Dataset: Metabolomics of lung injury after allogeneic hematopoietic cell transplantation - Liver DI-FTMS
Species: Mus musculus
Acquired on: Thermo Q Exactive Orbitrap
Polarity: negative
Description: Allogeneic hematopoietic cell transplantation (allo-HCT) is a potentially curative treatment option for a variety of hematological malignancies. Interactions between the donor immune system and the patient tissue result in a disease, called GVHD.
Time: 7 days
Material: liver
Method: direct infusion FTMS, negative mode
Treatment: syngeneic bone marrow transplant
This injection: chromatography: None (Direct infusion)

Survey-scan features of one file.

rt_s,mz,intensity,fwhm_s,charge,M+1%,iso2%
171,762.602,2.8e4,38,-,-,-
177,894.731,3.3e4,97,-,-,-
177,895.735,3.2e4,43,-,-,-
177,873.577,2.9e4,70,-,-,-
177,303.137,2.8e4,32,-,-,-
182,896.738,3.4e4,113,-,-,-
182,687.609,3.2e4,38,-,-,-
182,1094.880,3.1e4,97,-,-,-
182,662.532,3.1e4,119,-,-,-
182,714.509,3.0e4,113,-,-,-
182,657.580,2.9e4,97,-,-,-
187,722.588,3.0e4,54,-,-,-
193,1438.804,1.3e5,86,-,-,-
193,868.564,6.9e4,59,-,-,-
193,724.989,6.3e4,38,-,-,-
193,1486.810,3.2e4,54,-,-,-
198,769.550,5.9e4,38,-,-,-
198,828.591,4.1e4,135,1,75,-
198,900.602,3.3e4,38,-,-,-
198,872.577,3.2e4,32,-,-,-
198,321.044,3.2e4,135,-,-,-
198,772.523,3.0e4,81,-,-,-
198,890.711,2.5e4,38,-,-,-
204,793.550,4.0e4,194,-,-,-
204,1272.818,3.8e4,162,-,-,-
204,898.746,3.7e4,81,-,-,-
204,742.555,3.6e4,49,-,-,-
204,895.735,3.4e4,27,-,-,-
204,641.533,3.4e4,38,-,-,-
204,829.578,3.0e4,119,-,-,-
204,808.596,2.9e4,59,-,-,-
214,204.086,4.0e4,221,-,-,-
214,774.568,2.9e4,38,-,-,-
214,897.742,2.9e4,65,-,-,-
220,792.546,3.0e4,108,-,-,-
225,853.594,3.8e4,92,-,-,-
225,837.540,3.5e4,173,-,-,-
231,473.283,5.6e6,97,-,-,-
231,769.549,6.1e4,27,-,-,-
231,772.561,4.6e4,130,-,-,-
231,872.576,4.4e4,43,-,-,-
231,894.726,4.0e4,243,-,-,-
231,828.585,3.6e4,140,-,-,-
231,1284.810,3.3e4,32,-,-,-
231,855.583,3.1e4,49,-,-,-
231,417.211,2.7e4,38,-,-,-
236,724.990,7.1e4,38,-,-,-
236,823.530,3.4e4,38,-,-,-
236,892.724,3.0e4,59,-,-,-
241,806.589,2.9e4,70,-,-,-
247,849.577,8.5e4,351,-,-,-
247,826.584,5.2e4,92,-,-,-
252,895.736,3.7e4,38,-,-,-
258,283.111,3.6e4,124,-,-,-
258,892.722,3.4e4,140,-,-,-
258,792.544,2.5e4,43,-,-,-
263,838.562,3.0e4,43,-,-,-
268,681.506,3.3e4,243,-,-,-
268,303.137,3.1e4,86,-,-,-
268,898.595,3.0e4,38,-,-,-
274,769.550,5.3e4,49,-,-,-
274,765.555,2.7e4,49,-,-,-
279,873.575,3.1e4,70,-,-,-
279,1353.817,3.0e4,54,-,-,-
279,748.523,2.7e4,43,-,-,-
279,741.528,2.6e4,70,-,-,-
285,826.573,5.6e4,146,-,-,-
285,789.574,3.1e4,140,-,-,-
285,578.303,2.9e4,38,-,-,-
290,868.564,7.6e4,92,-,-,-
290,661.520,3.2e4,54,-,-,-
290,864.533,3.2e4,205,-,-,-
290,823.532,3.1e4,38,-,-,-
290,792.545,3.1e4,43,-,-,-
295,898.745,4.0e4,81,-,-,-
295,900.753,3.8e4,210,-,-,-
295,829.584,3.5e4,210,-,-,-
301,895.732,3.8e4,65,-,-,-
301,873.579,3.6e4,113,1,82,84
301,918.741,3.0e4,103,-,-,-
301,631.481,3.0e4,59,-,-,-
306,793.537,2.3e5,270,-,-,-
306,896.737,3.9e4,124,-,-,-
306,853.594,3.5e4,65,-,-,-
306,905.773,2.9e4,103,-,-,-
306,916.727,2.9e4,97,-,-,-
312,868.564,7.5e4,76,-,-,-
312,803.579,3.7e4,367,-,-,-
312,890.711,3.5e4,97,-,-,-
312,640.521,3.1e4,264,-,-,-
312,777.560,3.0e4,119,-,-,-
312,522.903,2.8e4,130,-,-,-
317,473.283,5.8e6,108,-,-,-
317,850.583,7.5e4,113,1,87,-
317,769.550,6.6e4,49,-,-,-
317,827.588,5.2e4,151,1,76,74
317,896.738,5.0e4,92,-,-,-
317,1486.810,4.0e4,383,-,-,-
317,1253.823,3.2e4,76,-,-,-
317,683.522,2.5e4,124,-,-,-
322,891.723,4.3e4,243,-,-,-
322,872.572,4.0e4,275,-,-,-
322,901.756,3.7e4,318,-,-,-
322,823.529,2.8e4,81,-,-,-
328,793.504,3.2e4,54,-,-,-
328,906.778,3.0e4,54,-,-,-
333,801.563,6.9e4,275,-,-,-
333,898.746,4.0e4,124,-,-,-
333,899.749,4.0e4,237,-,-,-
333,868.523,3.2e4,173,-,-,-
333,854.597,3.2e4,194,-,-,-
333,741.528,3.1e4,248,-,-,-
333,829.576,3.1e4,27,-,-,-
333,682.519,3.0e4,49,-,-,-
333,815.521,2.9e4,113,-,-,-
339,769.550,6.6e4,65,-,-,-
339,894.731,4.5e4,291,1,85,-
339,873.580,4.4e4,59,-,-,-
339,821.525,3.6e4,43,-,-,-
339,641.533,3.3e4,140,-,-,-
339,1284.810,3.2e4,65,-,-,-
339,330.156,3.1e4,92,-,-,-
339,901.605,3.0e4,54,-,-,-
339,363.210,3.0e4,43,-,-,-
339,1353.817,2.9e4,124,-,-,-
339,661.529,2.5e4,108,-,-,-
349,770.554,5.9e4,162,-,-,-
355,853.593,3.5e4,27,-,-,-
355,829.573,3.1e4,76,-,-,-
360,173.442,5.8e4,157,-,-,-
360,744.530,4.0e4,216,-,-,-
360,847.648,3.0e4,54,-,-,-
360,691.556,2.8e4,43,-,-,-
360,907.781,2.7e4,43,-,-,-
376,473.283,5.5e6,54,-,-,-
376,849.568,7.4e4,362,-,-,-
376,850.584,7.2e4,59,-,-,-
376,855.583,3.1e4,27,-,-,-
376,725.491,2.9e4,113,-,-,-
376,900.602,2.7e4,76,-,-,-
376,321.044,2.6e4,43,-,-,-
382,677.493,3.0e4,151,-,-,-
382,1519.803,2.6e4,49,-,-,-
382,452.984,2.5e4,59,-,-,-
382,782.595,2.4e4,43,-,-,-
387,792.546,3.0e4,43,-,-,-
393,459.289,2.6e4,59,-,-,-
393,267.161,2.4e4,59,-,-,-
398,827.581,4.6e4,227,-,-,-
398,828.587,4.1e4,211,-,-,-
398,895.735,4.0e4,49,-,-,-
398,853.592,3.3e4,76,-,-,-
398,874.580,2.5e4,38,-,-,-
403,1272.818,3.2e4,184,-,-,-
409,897.743,4.2e4,97,-,-,-
409,700.622,3.2e4,178,-,-,-
414,321.044,3.0e4,65,-,-,-
414,662.532,3.0e4,140,-,-,-
414,677.475,2.8e4,70,-,-,-
414,691.556,2.7e4,32,-,-,-
420,813.541,2.8e4,54,-,-,-
420,920.749,2.7e4,43,-,-,-
425,896.733,3.5e4,200,-,-,-
425,918.738,2.9e4,108,-,-,-
425,1153.829,2.7e4,49,-,-,-
430,217.066,2.5e5,92,-,-,-
430,891.721,4.2e4,54,-,-,-
430,898.745,4.1e4,59,-,-,-
430,829.594,3.6e4,92,-,-,-
430,184.984,2.9e4,43,-,-,-
436,365.211,3.4e4,189,-,-,-
441,899.749,4.4e4,119,-,-,-
441,440.965,3.4e4,329,-,-,-
441,1284.810,3.1e4,70,-,-,-
447,173.442,7.5e4,221,-,-,-
447,770.554,5.3e4,76,-,-,-
447,1253.823,3.4e4,86,-,-,-
447,239.129,3.2e4,32,-,-,-
447,1093.886,3.0e4,81,-,-,-
452,830.580,3.5e4,491,-,-,-
452,864.533,3.4e4,135,-,-,-
452,792.546,2.9e4,59,-,-,-
452,804.582,2.9e4,119,-,-,-
452,830.598,2.9e4,27,-,-,-
452,452.984,2.7e4,65,-,-,-
457,891.722,5.3e4,54,-,-,-
457,722.588,3.5e4,113,-,-,-
457,661.529,3.1e4,49,-,-,-
457,423.312,2.7e4,54,-,-,-
457,875.586,2.7e4,38,-,-,-
457,514.285,2.6e4,43,-,-,-
463,640.521,3.3e4,162,-,-,-
463,745.504,3.2e4,167,-,-,-
463,837.540,3.0e4,113,-,-,-
463,821.523,2.9e4,130,-,-,-
463,454.981,2.8e4,130,-,-,-
468,853.593,4.4e4,59,-,-,-
468,895.732,3.7e4,76,-,-,-
468,234.158,3.4e4,43,-,-,-
468,791.521,3.4e4,421,-,-,-
468,631.481,3.1e4,92,-,-,-
468,467.321,3.0e4,43,-,-,-
468,906.774,2.8e4,162,-,-,-
468,815.521,2.8e4,103,-,-,-
473,892.725,3.9e4,135,-,-,-
479,682.519,3.0e4,76,-,-,-
484,802.567,6.1e4,248,-,-,-
484,827.587,4.9e4,59,-,-,-
484,853.590,3.2e4,81,-,-,-
484,801.554,3.1e4,140,-,-,-
484,855.583,3.1e4,97,-,-,-
484,826.557,2.8e4,135,-,-,-
490,868.564,8.2e4,119,-,-,-
490,895.735,4.3e4,81,-,-,-
490,218.069,3.1e4,59,-,-,-
490,813.540,2.5e4,49,-,-,-
495,902.768,3.1e4,124,-,-,-
495,874.583,3.0e4,59,-,-,-
495,830.598,2.5e4,49,-,-,-
511,898.746,4.7e4,43,1,86,-
511,292.213,3.3e4,32,-,-,-
511,918.741,3.3e4,54,-,-,-
511,823.526,2.4e4,49,-,-,-
517,219.176,4.0e5,54,-,-,-
517,770.553,5.0e4,32,-,-,-
517,303.137,4.5e4,216,-,-,-
517,574.440,2.7e4,65,-,-,-
527,916.726,3.2e4,113,-,-,-
527,677.493,2.7e4,59,-,-,-
527,806.589,2.5e4,59,-,-,-
527,901.765,2.5e4,54,-,-,-
527,683.522,2.4e4,43,-,-,-
533,898.746,3.8e4,103,-,-,-
538,853.593,3.6e4,97,-,-,-
538,792.545,2.9e4,59,-,-,-
538,829.592,2.8e4,92,-,-,-
538,685.593,2.6e4,70,-,-,-
538,1284.810,2.5e4,27,-,-,-
544,920.749,3.3e4,49,-,-,-
544,633.488,2.9e4,43,-,-,-
544,459.289,2.8e4,27,-,-,-
544,903.772,2.7e4,59,-,-,-
544,239.129,2.7e4,59,-,-,-
544,868.546,2.7e4,27,-,-,-
544,836.537,2.4e4,49,-,-,-
549,725.491,2.5e4,49,-,-,-
554,319.223,2.9e4,86,-,-,-
560,700.622,2.3e4,38,-,-,-
560,659.504,2.2e4,92,-,-,-
571,895.734,3.8e4,59,-,-,-
571,792.544,2.7e4,27,-,-,-
576,219.176,4.8e5,49,-,-,-
576,691.556,2.6e4,76,-,-,-
581,514.285,2.6e4,59,-,-,-
587,1284.810,2.5e4,43,-,-,-
592,821.526,3.5e4,54,-,-,-
592,367.232,2.8e4,70,-,-,-
598,891.721,3.9e4,27,-,-,-
598,218.069,2.6e4,54,-,-,-
